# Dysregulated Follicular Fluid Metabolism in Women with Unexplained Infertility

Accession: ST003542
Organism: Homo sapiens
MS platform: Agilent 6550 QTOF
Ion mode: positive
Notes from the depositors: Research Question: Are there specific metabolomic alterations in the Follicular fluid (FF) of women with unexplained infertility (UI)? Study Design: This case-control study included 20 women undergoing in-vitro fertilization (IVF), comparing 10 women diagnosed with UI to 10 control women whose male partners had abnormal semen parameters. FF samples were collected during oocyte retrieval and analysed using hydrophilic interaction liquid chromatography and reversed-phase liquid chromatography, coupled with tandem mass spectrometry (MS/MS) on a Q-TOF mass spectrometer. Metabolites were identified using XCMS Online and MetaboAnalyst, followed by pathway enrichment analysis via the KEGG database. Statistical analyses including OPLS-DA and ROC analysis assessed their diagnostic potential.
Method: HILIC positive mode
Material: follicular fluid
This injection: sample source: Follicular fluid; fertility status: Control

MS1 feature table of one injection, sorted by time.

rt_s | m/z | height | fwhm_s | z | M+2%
772 | 293.0953 | 1.4e4 | 135 | 1 | -
772 | 274.0898 | 1.1e4 | 27 | - | -
777 | 262.1259 | 2.3e4 | 21 | - | -
777 | 288.0718 | 1.7e4 | 21 | - | -
777 | 310.0536 | 9.5e3 | 21 | - | -
780 | 196.0254 | 2.9e4 | 26 | 1 | -
780 | 254.0667 | 2.5e4 | 26 | 1 | -
789 | 146.0428 | 7.4e4 | 30 | 1 | -
789 | 204.0837 | 4.8e4 | 35 | 1 | -
789 | 100.0382 | 9.0e3 | 30 | - | -
794 | 295.1108 | 2.6e4 | 21 | 1 | -
794 | 176.0892 | 9.4e3 | 39 | - | -
794 | 133.0594 | 8.2e3 | 18 | - | -
798 | 425.2036 | 1.0e4 | 289 | - | -
798 | 233.1109 | 9.2e3 | 26 | - | -
803 | 212.0926 | 1.0e5 | 95 | 1 | 4
803 | 283.1291 | 5.8e4 | 404 | - | -
803 | 354.1661 | 2.7e4 | 404 | 1 | -
803 | 249.0742 | 2.6e4 | 64 | - | -
803 | 261.1417 | 2.2e4 | 26 | 1 | -
803 | 333.1250 | 2.2e4 | 21 | - | -
803 | 423.2227 | 1.4e4 | 404 | 1 | -
803 | 366.1657 | 1.4e4 | 76 | 1 | -
803 | 309.1401 | 1.2e4 | 27 | - | -
803 | 380.1815 | 1.1e4 | 160 | 1 | -
803 | 160.0520 | 1.1e4 | 31 | - | -
803 | 176.0720 | 1.1e4 | 147 | - | -
803 | 325.1375 | 8.2e3 | 18 | - | -
807 | 275.1033 | 3.1e4 | 214 | - | -
812 | 202.0800 | 1.9e4 | 27 | - | -
812 | 162.0739 | 1.5e4 | 27 | - | -
812 | 114.0642 | 8.3e3 | 32 | - | -
821 | 347.0915 | 1.4e5 | 21 | 1 | 9
821 | 369.0730 | 1.8e4 | 21 | 1 | -
829 | 521.1983 | 9.4e4 | 27 | 1 | 6
829 | 295.1271 | 3.1e4 | 59 | 1 | -
829 | 187.1055 | 2.2e4 | 33 | 1 | -
829 | 279.0985 | 1.3e4 | 27 | - | -
829 | 608.2661 | 1.1e4 | 89 | - | -
829 | 170.0807 | 9.3e3 | 27 | - | -
